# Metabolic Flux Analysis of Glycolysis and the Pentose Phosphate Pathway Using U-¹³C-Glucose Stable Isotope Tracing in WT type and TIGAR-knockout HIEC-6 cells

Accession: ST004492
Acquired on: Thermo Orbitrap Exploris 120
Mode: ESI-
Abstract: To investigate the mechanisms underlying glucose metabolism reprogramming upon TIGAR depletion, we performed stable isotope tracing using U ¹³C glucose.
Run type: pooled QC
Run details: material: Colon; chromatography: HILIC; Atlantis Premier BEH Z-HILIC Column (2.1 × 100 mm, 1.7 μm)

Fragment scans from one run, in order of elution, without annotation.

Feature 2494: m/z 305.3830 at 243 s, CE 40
m/z, интенсивность
59.0140, 100
141.0172, 61
142.0207, 1
201.0717, 3
202.0788, 9
203.0872, 8

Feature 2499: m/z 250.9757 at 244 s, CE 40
m/z, интенсивность
84.9908, 21
201.0718, 38
202.0788, 99
203.0870, 100

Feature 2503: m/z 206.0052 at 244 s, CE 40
m/z, интенсивность
79.9573, 18
124.0074, 100
201.0710, 3
202.0788, 7
203.0868, 6

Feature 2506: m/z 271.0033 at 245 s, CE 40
m/z, интенсивность
117.0662, 4
124.0077, 30
201.0716, 39
202.0788, 100
203.0870, 96

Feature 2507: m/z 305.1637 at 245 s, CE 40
m/z, интенсивность
59.0139, 100
141.0170, 61
201.0722, 3
202.0788, 8
203.0870, 8

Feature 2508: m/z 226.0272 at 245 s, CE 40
m/z, интенсивность
59.0141, 17
60.0172, 10
61.0182, 7
61.9885, 12
62.0214, 4
142.1069, 4
144.0253, 6
201.0714, 45
201.0933, 6
202.0788, 97
202.1028, 5
203.0517, 4
203.0868, 100

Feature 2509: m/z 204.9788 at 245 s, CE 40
m/z, интенсивность
59.0142, 8
119.9631, 5
143.9500, 5
201.0713, 44
202.0788, 95
203.0868, 100

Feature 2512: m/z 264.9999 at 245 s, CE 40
m/z, интенсивность
63.0481, 4
119.9628, 5
124.0078, 8
164.9726, 4
201.0713, 46
202.0558, 2
202.0788, 100
202.9789, 4
203.0872, 94
204.9798, 6
222.9905, 12

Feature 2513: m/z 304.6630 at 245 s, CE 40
m/z, интенсивность
59.0139, 100
141.0172, 56
201.0714, 5
202.0788, 10
203.0871, 9

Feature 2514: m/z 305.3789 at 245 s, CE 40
m/z, интенсивность
59.0138, 100
141.0170, 61
201.0719, 4
202.0788, 9
203.0868, 8

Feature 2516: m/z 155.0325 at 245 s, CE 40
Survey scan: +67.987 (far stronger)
m/z, интенсивность
59.0139, 68
73.0295, 100
102.2083, 7
127.5095, 8

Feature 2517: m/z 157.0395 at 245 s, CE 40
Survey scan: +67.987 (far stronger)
m/z, интенсивность
59.0140, 16
97.9316, 15
100.1196, 6
112.9225, 49
112.9548, 28
114.9342, 100
115.9663, 7
128.0092, 7
144.8355, 5
157.0398, 24

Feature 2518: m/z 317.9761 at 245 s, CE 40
m/z, интенсивность
59.0139, 100
176.9594, 3
191.9841, 10
201.0716, 34
202.0788, 86
203.0499, 4
203.0871, 90
230.0476, 4
235.9735, 43

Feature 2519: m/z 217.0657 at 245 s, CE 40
m/z, интенсивность
59.0139, 51
135.0299, 9
170.2064, 4
174.9927, 15
199.8520, 4
201.0715, 31
202.0564, 2
202.0788, 96
203.0866, 100
217.0646, 20

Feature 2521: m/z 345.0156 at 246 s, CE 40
m/z, интенсивность
59.0138, 64
99.0065, 4
141.0171, 52
156.1556, 3
201.0719, 33
202.0788, 100
202.9787, 4
203.0871, 99
283.8588, 3

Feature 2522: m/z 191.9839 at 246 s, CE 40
m/z, интенсивность
59.0139, 100
80.1756, 15
118.9879, 17
132.9701, 19
147.5946, 17

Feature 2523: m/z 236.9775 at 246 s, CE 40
m/z, интенсивность
59.0138, 64
60.0173, 10
68.0057, 3
73.0294, 4
75.0076, 3
79.9574, 12
162.0330, 3
201.0712, 37
201.8121, 3
202.0788, 100
203.0866, 96
236.9766, 3

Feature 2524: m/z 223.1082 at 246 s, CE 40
m/z, интенсивность
59.0138, 100
141.0170, 27
201.0714, 3
202.0788, 9
203.0869, 8

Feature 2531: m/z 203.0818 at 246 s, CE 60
m/z, интенсивность
59.0140, 52
61.9884, 90
154.9730, 9
201.0716, 100

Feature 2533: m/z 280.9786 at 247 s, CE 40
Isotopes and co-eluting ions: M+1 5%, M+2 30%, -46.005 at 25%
m/z, интенсивность
59.0139, 14
64.8986, 2
116.9725, 100
201.0717, 32
202.0788, 81
203.0506, 4
203.0867, 85
219.0842, 3

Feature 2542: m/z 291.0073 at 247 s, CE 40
m/z, интенсивность
54.9204, 2
59.0139, 37
127.0013, 29
141.0166, 13
201.0714, 39
202.0788, 100
202.1030, 4
203.0869, 86

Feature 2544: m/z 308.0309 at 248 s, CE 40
m/z, интенсивность
59.0139, 35
60.0174, 10
61.0184, 10
61.9886, 8
70.0905, 3
111.8908, 3
141.0170, 7
142.0210, 11
143.0218, 7
143.9928, 3
144.0249, 6
201.0726, 40
202.0544, 4
202.0788, 98
203.0871, 100
227.8716, 3

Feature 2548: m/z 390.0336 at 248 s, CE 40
m/z, интенсивность
59.0139, 57
60.0174, 15
61.0183, 12
61.9886, 11
62.0217, 4
141.0171, 33
142.0203, 23
143.0214, 21
143.9924, 4
144.0248, 16
165.9716, 3
201.0183, 3
201.0715, 42
202.0788, 100
203.0870, 86

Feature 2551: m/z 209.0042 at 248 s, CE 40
m/z, интенсивность
59.0139, 22
124.9752, 4
127.0019, 13
201.0720, 37
202.0788, 96
203.0868, 100
203.1637, 3

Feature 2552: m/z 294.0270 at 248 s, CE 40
m/z, интенсивность
85.8853, 3
118.0515, 7
130.9788, 7
176.9847, 13
201.0719, 35
202.0788, 98
203.0870, 100

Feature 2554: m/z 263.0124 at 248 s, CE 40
m/z, интенсивность
59.0138, 20
68.8894, 3
141.0177, 8
150.9205, 3
201.0714, 43
202.0788, 90
202.1029, 5
202.9789, 4
203.0868, 100
209.8840, 3
217.8206, 3

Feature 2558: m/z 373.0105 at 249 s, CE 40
m/z, интенсивность
59.0139, 64
127.0014, 53
141.0173, 41
201.0709, 46
202.0788, 93
203.0869, 100
209.0050, 3

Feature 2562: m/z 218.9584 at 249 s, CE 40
m/z, интенсивность
115.9556, 8
159.9450, 8
174.9684, 4
201.0716, 44
202.0788, 100
203.0867, 90

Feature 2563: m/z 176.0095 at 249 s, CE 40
m/z, интенсивность
59.6385, 17
74.0248, 65
88.6377, 13
118.0513, 100

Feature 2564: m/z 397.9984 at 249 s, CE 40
m/z, интенсивность
59.0138, 3
85.8902, 4
100.9543, 29
125.1524, 3
141.0168, 4
144.9440, 7
149.8476, 3
190.0017, 4
201.0714, 40
202.0788, 95
203.0868, 100
233.0134, 3
233.9918, 10
274.2078, 3
361.7506, 3

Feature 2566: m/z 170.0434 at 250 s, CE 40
m/z, интенсивность
59.0140, 6
62.3444, 4
88.0404, 100
92.6228, 3
148.5833, 3
162.8820, 4

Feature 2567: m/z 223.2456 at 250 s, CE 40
m/z, интенсивность
59.0139, 100
141.0171, 27
201.0710, 5
202.0788, 10
203.0871, 9

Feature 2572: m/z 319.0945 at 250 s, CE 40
m/z, интенсивность
59.0139, 28
73.0296, 5
79.9576, 8
141.0175, 4
155.0322, 5
201.0712, 42
202.0788, 85
203.0294, 3
203.0869, 100
219.0826, 5
236.1335, 3
236.9773, 4
237.0917, 52
242.1028, 3

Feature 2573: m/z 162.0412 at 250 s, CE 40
m/z, интенсивность
60.3417, 39
66.0098, 100
120.0319, 51

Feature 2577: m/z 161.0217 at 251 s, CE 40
m/z, интенсивность
66.0097, 35
116.9189, 9
116.9292, 7
116.9479, 13
117.9291, 6
118.0161, 31
118.9262, 55
145.0269, 35
161.0219, 100

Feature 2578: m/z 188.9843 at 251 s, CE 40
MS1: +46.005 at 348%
m/z, интенсивность
116.2697, 69
125.9276, 100
143.1849, 67
178.4305, 76

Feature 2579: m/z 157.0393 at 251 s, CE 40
m/z, интенсивность
59.0140, 18
77.9464, 6
97.9314, 18
112.9222, 46
112.9550, 30
114.9341, 100
157.0394, 26

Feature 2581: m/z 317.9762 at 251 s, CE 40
m/z, интенсивность
59.0139, 100
114.9622, 3
141.0179, 4
176.9611, 4
191.9840, 10
201.0713, 30
202.0788, 77
203.0867, 72
235.9737, 40

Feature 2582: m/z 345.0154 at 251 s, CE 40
m/z, интенсивность
59.0139, 100
99.0066, 7
141.0171, 83
201.0716, 30
202.0549, 2
202.0788, 83
203.0867, 81
220.9768, 4

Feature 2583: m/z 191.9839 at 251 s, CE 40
m/z, интенсивность
59.0138, 100
64.6702, 10
73.2934, 10
88.1412, 9
99.6491, 11

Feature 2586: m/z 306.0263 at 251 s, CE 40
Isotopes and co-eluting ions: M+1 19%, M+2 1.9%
m/z, интенсивность
59.0139, 100
60.0173, 33
141.0171, 39
142.0205, 36
201.0724, 5
202.0788, 11
203.0869, 11

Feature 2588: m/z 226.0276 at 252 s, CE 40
m/z, интенсивность
59.0140, 12
61.0182, 4
61.9884, 21
170.8034, 5
201.0713, 31
202.0788, 100
203.0869, 97

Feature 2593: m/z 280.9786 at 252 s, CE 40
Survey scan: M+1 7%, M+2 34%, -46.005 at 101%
m/z, интенсивность
59.0140, 11
61.8910, 3
76.0801, 3
116.9725, 99
201.0719, 31
202.0558, 7
202.0788, 100
202.1028, 5
203.0869, 90
211.8255, 4
215.7627, 4

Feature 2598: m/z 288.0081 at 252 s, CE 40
m/z, интенсивность
124.0014, 7
132.9860, 4
171.0047, 4
201.0713, 45
202.0788, 100
203.0871, 95

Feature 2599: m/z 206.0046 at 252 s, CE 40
m/z, интенсивность
124.0074, 7
153.1591, 3
186.9939, 4
201.0713, 38
202.0557, 6
202.0788, 94
203.0866, 100

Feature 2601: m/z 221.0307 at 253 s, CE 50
m/z, интенсивность
178.9843, 17
201.0714, 44
202.0788, 90
203.0868, 100
210.8604, 3
219.0817, 5
221.0304, 7

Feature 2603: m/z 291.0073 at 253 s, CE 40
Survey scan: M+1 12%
m/z, интенсивность
59.0140, 40
106.1016, 4
124.0611, 4
127.0017, 28
141.0175, 12
201.0721, 41
202.0788, 96
203.0874, 100

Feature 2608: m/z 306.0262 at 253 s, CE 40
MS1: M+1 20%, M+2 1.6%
m/z, интенсивность
59.0141, 23
60.0174, 10
61.0184, 8
61.9885, 17
82.0454, 3
101.0164, 4
112.8938, 3
141.0167, 4
143.0224, 5
143.9921, 6
144.0244, 4
174.9499, 4
201.0723, 37
201.8906, 4
202.0788, 100
203.0875, 91
215.1252, 4
246.0710, 4

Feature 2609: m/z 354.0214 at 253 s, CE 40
m/z, интенсивность
59.0139, 52
63.9625, 51
64.9704, 11
86.9386, 2
97.9639, 2
108.0126, 100
141.0171, 34
145.9658, 9
190.0161, 39
201.0713, 29
202.0550, 2
202.0788, 73
203.0872, 62
270.3044, 3
298.1260, 2

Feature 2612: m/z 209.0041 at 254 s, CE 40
m/z, интенсивность
56.0461, 3
59.0138, 20
127.0016, 9
201.0716, 44
201.0935, 5
202.0788, 100
203.0872, 91

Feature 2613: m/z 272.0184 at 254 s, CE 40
m/z, интенсивность
59.0139, 22
63.9625, 40
64.9705, 10
108.0126, 66
141.0178, 6
145.9659, 5
190.0159, 18
201.0714, 36
202.0788, 91
203.0870, 100

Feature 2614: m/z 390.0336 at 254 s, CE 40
m/z, интенсивность
59.0138, 34
60.0172, 5
61.0183, 6
61.9884, 17
141.0158, 15
142.0207, 12
143.0215, 10
143.9917, 12
144.0245, 8
201.0714, 37
202.0788, 100
203.0865, 96
219.0788, 3
239.2187, 3
261.8971, 3
334.8385, 3

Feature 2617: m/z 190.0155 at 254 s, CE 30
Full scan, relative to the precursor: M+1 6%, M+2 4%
m/z, интенсивность
59.0141, 24
63.9624, 100
64.9619, 29
78.9809, 13
97.0108, 15
108.0128, 61
109.0171, 72
131.9733, 44

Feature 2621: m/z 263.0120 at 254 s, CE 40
m/z, интенсивность
59.0139, 31
141.0175, 12
201.0714, 28
202.0788, 100
203.0873, 88

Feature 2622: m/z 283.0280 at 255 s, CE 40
m/z, интенсивность
59.0139, 45
74.0247, 3
78.9591, 5
118.0512, 4
118.9698, 14
119.0546, 6
155.1037, 3
201.0254, 35
201.0726, 33
202.0788, 100
203.0873, 92
215.0824, 4
280.8581, 3

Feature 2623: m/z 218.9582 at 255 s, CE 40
m/z, интенсивность
59.0140, 9
73.1047, 3
111.0876, 3
115.9558, 11
159.9455, 10
174.9691, 7
201.0717, 40
202.0582, 2
202.0788, 100
203.0495, 4
203.0868, 100

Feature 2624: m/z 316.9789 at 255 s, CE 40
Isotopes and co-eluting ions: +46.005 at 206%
m/z, интенсивность
59.0139, 60
68.9710, 3
141.0176, 5
201.0714, 47
202.0788, 98
203.0870, 100
234.9761, 20

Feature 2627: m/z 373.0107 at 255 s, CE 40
m/z, интенсивность
59.0138, 33
127.0012, 34
141.0168, 22
201.0716, 33
202.0788, 100
203.0868, 99
237.1970, 3
320.1432, 4

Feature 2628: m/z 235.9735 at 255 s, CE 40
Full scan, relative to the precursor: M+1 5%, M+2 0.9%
m/z, интенсивность
59.0139, 100
60.0171, 9
79.9573, 5
89.9788, 3
116.9293, 2
133.9685, 5
177.9591, 4
192.9851, 3
201.0713, 17
202.0788, 36
203.0866, 37

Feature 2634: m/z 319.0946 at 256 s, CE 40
m/z, интенсивность
59.0140, 39
60.0172, 3
73.0297, 4
79.9576, 10
141.0176, 4
145.0753, 4
201.0718, 41
202.0543, 3
202.0788, 96
202.9775, 3
203.0871, 100
236.9751, 13
237.0918, 62

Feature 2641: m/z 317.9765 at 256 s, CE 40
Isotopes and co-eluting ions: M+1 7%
m/z, интенсивность
59.0139, 100
121.1594, 2
132.9707, 3
141.0176, 4
176.9608, 4
191.9839, 11
201.0717, 25
202.0788, 60
202.9798, 2
203.0869, 60
235.9738, 43
237.8673, 2
240.8403, 2

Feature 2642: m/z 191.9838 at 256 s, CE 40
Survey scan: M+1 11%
m/z, интенсивность
52.3319, 5
59.0139, 100
132.9708, 17
153.4590, 6
179.5276, 5

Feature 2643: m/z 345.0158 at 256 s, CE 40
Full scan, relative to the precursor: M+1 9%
m/z, интенсивность
59.0139, 94
99.0065, 7
139.1517, 3
141.0169, 78
141.1201, 3
201.0717, 45
202.0788, 97
203.0514, 4
203.0867, 100
